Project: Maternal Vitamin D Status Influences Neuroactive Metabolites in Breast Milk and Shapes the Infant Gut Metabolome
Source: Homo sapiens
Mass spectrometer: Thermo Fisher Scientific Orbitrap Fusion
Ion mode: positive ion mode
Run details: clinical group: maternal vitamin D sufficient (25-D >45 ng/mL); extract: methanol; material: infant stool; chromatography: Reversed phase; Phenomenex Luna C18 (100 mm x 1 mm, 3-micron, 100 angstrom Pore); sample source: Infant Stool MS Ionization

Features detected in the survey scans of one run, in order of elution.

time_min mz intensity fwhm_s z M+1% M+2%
30.66 144.982 1.6e5 6 - - -
30.66 139.988 1.5e5 6 - - -
30.66 146.980 8.3e4 8 - - -
30.69 111.020 1.7e5 5 - - -
30.71 610.540 2.5e4 5 - - -
30.72 512.476 2.5e4 5 - - -
30.75 139.988 1.5e5 4 - - -
30.75 483.441 1.2e5 6 1 36 -
30.75 603.483 1.1e5 5 - - -
30.75 384.347 5.2e4 5 1 24 -
30.75 639.556 4.3e4 2 - - -
30.75 641.572 3.1e4 5 - - -
30.75 534.458 3.0e4 5 - - -
30.75 283.263 2.9e4 5 - - -
30.75 548.442 2.6e4 5 - - -
30.75 530.465 2.6e4 5 1 30 -
30.81 111.020 1.2e5 3 - - -
30.83 112.018 9.3e4 8 - - -
30.84 139.988 1.4e5 3 - - -
30.84 584.263 9.3e4 5 - - -
30.84 604.486 5.4e4 5 1 19 -
30.84 583.255 2.4e4 5 - - -
30.86 111.020 8.5e4 2 - - -
30.86 299.139 2.7e4 5 - - -
30.86 581.239 2.5e4 12 1 56 -
30.87 429.373 8.1e4 5 - - -
30.87 430.380 6.0e4 5 1 34 -
30.87 506.426 2.6e4 4 - - -
30.87 587.277 2.5e4 5 1 19 -
30.91 139.988 1.1e5 2 - - -
30.93 124.087 1.1e5 2 - - -
30.94 136.022 1.4e5 3 - - -
30.95 111.020 9.9e4 4 - - -
30.97 112.018 8.2e4 5 - - -
31.04 144.982 1.6e5 3 - - -
31.04 484.444 3.9e4 4 1 14 -
31.04 121.966 2.7e4 48 - - -
31.04 283.263 2.4e4 7 - - -
31.05 156.991 3.2e4 33 - - -
31.12 111.522 2.4e4 9 - - -
31.14 511.472 7.9e4 2 - - -
31.14 603.493 6.1e4 2 - - -
31.14 547.439 4.0e4 2 - - -
31.14 569.431 3.0e4 2 - - -
31.14 583.255 2.2e4 2 - - -
31.20 139.988 1.6e5 3 - - -
31.22 146.980 1.1e5 30 - - -
31.22 533.454 1.1e5 2 1 41 7
31.22 483.441 8.6e4 2 - - -
31.22 511.472 8.4e4 2 1 32 9
31.22 430.381 6.4e4 4 1 35 -
31.22 604.486 5.1e4 2 1 14 -
31.22 529.462 3.9e4 2 - - -
31.22 639.556 3.0e4 2 1 51 -
31.22 641.478 2.6e4 2 1 46 -
31.22 551.425 2.3e4 2 1 39 -
31.23 112.018 1.2e5 5 - - -
31.23 141.983 7.6e4 13 - - -
31.23 338.342 6.3e4 2 1 21 -
31.23 643.587 6.0e4 2 1 50 9
31.23 284.214 4.3e4 3 1 9 -
31.23 184.986 4.1e4 2 - - -
31.23 121.966 2.7e4 5 - - -
31.23 207.124 2.7e4 3 1 15 -
31.23 367.336 2.6e4 3 1 32 -
31.23 547.439 2.4e4 2 1 43 -
31.23 228.196 2.3e4 3 - - -
31.23 379.239 2.3e4 2 - - -
31.23 114.091 2.3e4 6 - - -
31.26 144.982 1.0e5 2 - - -
31.28 139.988 1.2e5 3 - - -
31.28 112.018 7.8e4 4 - - -
31.31 146.980 9.2e4 3 - - -
31.32 112.018 9.6e4 5 - - -
31.36 146.980 1.1e5 3 1 6 -
31.38 568.427 1.5e5 6 1 48 -
31.38 583.255 1.2e5 8 - - -
31.38 581.239 1.1e5 7 1 37 -
31.38 429.373 9.8e4 9 - - -
31.38 643.587 6.3e4 8 1 47 -
31.38 299.139 5.7e4 8 1 20 -
31.38 284.116 3.3e4 9 1 16 -
31.39 533.454 8.6e4 9 - - -
31.39 141.983 7.5e4 8 1 6 -
31.39 430.381 7.2e4 9 1 35 6
31.40 112.018 1.1e5 6 - - -
31.40 146.980 1.0e5 3 - - -
31.40 547.440 2.8e4 4 - - -
31.47 112.018 7.2e4 2 - - -
31.50 147.931 5.5e4 14 - - -
31.51 511.472 6.6e4 3 - - -
31.51 534.458 3.8e4 3 - - -
31.51 528.499 2.9e4 3 - - -
31.51 184.002 2.5e4 5 - - -
31.54 146.980 1.0e5 13 - - -
31.54 207.124 2.5e4 10 - - -
31.59 112.018 1.3e5 5 - - -
31.59 121.966 3.5e4 34 - - -
31.59 184.986 3.3e4 19 - - -
31.59 111.522 2.6e4 3 - - -
31.60 162.076 7.8e4 6 - - -
31.60 149.931 5.7e4 41 - - -
31.60 100.510 5.0e4 3 - - -
31.60 391.284 4.2e4 3 2 27 -
31.60 379.239 2.6e4 3 2 49 -
31.60 338.342 6.7e4 3 1 29 -
31.60 566.412 5.9e4 2 1 54 -
31.60 432.347 3.7e4 3 1 39 -
31.60 398.363 3.1e4 3 1 34 -
31.63 111.020 1.6e5 2 - - -
31.66 533.454 1.1e5 4 - - -
31.66 585.270 1.0e5 4 - - -
31.66 586.278 1.0e5 4 - - -
31.66 141.983 8.5e4 4 1 6 -
31.66 338.342 7.6e4 4 1 27 -
31.66 566.412 7.5e4 4 1 53 -
31.66 511.472 7.3e4 4 - - -
31.66 643.587 6.7e4 2 - - -
31.66 429.373 6.2e4 2 - - -
31.66 261.131 5.3e4 15 - - -
31.66 147.931 4.8e4 15 - - -
31.66 583.255 4.8e4 2 - - -
31.66 349.183 4.2e4 7 - - -
31.66 430.381 4.0e4 2 1 43 -
31.66 398.363 3.3e4 4 - - -
31.66 432.347 2.6e4 3 - - -
31.66 184.002 2.5e4 7 - - -
31.66 528.499 2.4e4 4 1 46 -
31.66 483.441 2.3e4 4 1 36 -
31.66 115.964 2.3e4 8 - - -
31.66 379.740 2.2e4 2 - - -
31.72 139.988 1.5e5 3 - - -
31.75 144.982 1.0e5 3 - - -
31.79 146.980 8.6e4 4 - - -
31.79 111.522 2.8e4 4 - - -
31.81 305.157 4.9e4 8 - - -
31.82 584.262 1.3e5 6 - - -
31.82 585.270 1.2e5 5 - - -
31.82 643.587 6.2e4 5 1 45 -
31.82 566.411 4.7e4 2 1 50 -
31.82 165.991 4.6e4 5 - - -
31.82 156.991 4.1e4 5 - - -
31.82 429.373 4.0e4 5 - - -
31.82 583.255 3.7e4 5 - - -
31.82 379.239 2.7e4 5 - - -
31.82 115.964 2.5e4 7 - - -
31.82 393.210 2.5e4 5 - - -
31.82 209.013 2.4e4 5 - - -
31.82 581.239 2.3e4 4 1 45 -
31.83 338.342 7.2e4 5 - - -
31.85 547.439 2.5e4 5 - - -
31.86 112.018 1.3e5 8 - - -
31.86 146.980 1.1e5 9 - - -
31.86 100.510 4.9e4 6 - - -
31.88 139.988 9.1e4 3 - - -
31.92 124.087 1.6e5 2 - - -
31.94 112.018 1.2e5 4 - - -
31.94 162.076 8.9e4 35 - - -
31.94 121.966 3.9e4 18 - - -
31.97 139.988 1.5e5 4 - - -
31.97 112.018 4.8e4 4 - - -
31.98 100.510 3.9e4 4 - - -
31.99 111.020 1.5e5 3 - - -
32.00 139.988 1.3e5 3 - - -
32.03 100.510 3.3e4 5 - - -
32.05 589.292 2.7e4 7 - - -
32.05 401.342 2.7e4 5 1 26 -
32.06 615.496 3.7e4 6 - - -
32.09 111.020 1.6e5 4 - - -
32.09 144.982 1.5e5 3 - - -
32.09 139.988 1.3e5 2 - - -
32.09 511.472 9.8e4 7 1 37 8
32.09 528.499 4.6e4 7 1 34 8
32.09 604.486 3.5e4 7 - - -
32.09 589.480 2.9e4 7 1 38 -
32.09 547.439 2.8e4 6 1 48 -
32.09 301.155 2.2e4 7 - - -
32.09 585.270 9.5e4 6 - - -
32.09 641.478 5.4e4 7 1 48 -
32.09 583.255 5.2e4 7 - - -
32.09 423.252 2.3e4 10 - - -
32.14 139.988 1.4e5 5 - - -
32.14 416.374 4.0e4 13 - - -
32.16 112.018 7.8e4 4 - - -
32.16 121.966 2.8e4 7 - - -
32.20 112.018 6.9e4 4 - - -
32.22 139.988 1.6e5 4 - - -
32.25 156.991 2.9e4 17 - - -
32.27 139.988 6.6e4 3 - - -
32.28 112.018 1.1e5 5 - - -
32.30 144.982 1.6e5 4 - - -
32.30 146.980 8.4e4 22 - - -
32.30 100.510 4.4e4 11 - - -
32.32 139.988 1.3e5 5 - - -
32.37 139.988 1.2e5 3 - - -
32.40 141.983 6.7e4 10 - - -
32.41 144.982 1.7e5 3 - - -
32.42 589.301 1.4e5 7 1 35 6
32.42 588.294 9.7e4 8 - - -
32.48 100.510 3.7e4 10 - - -
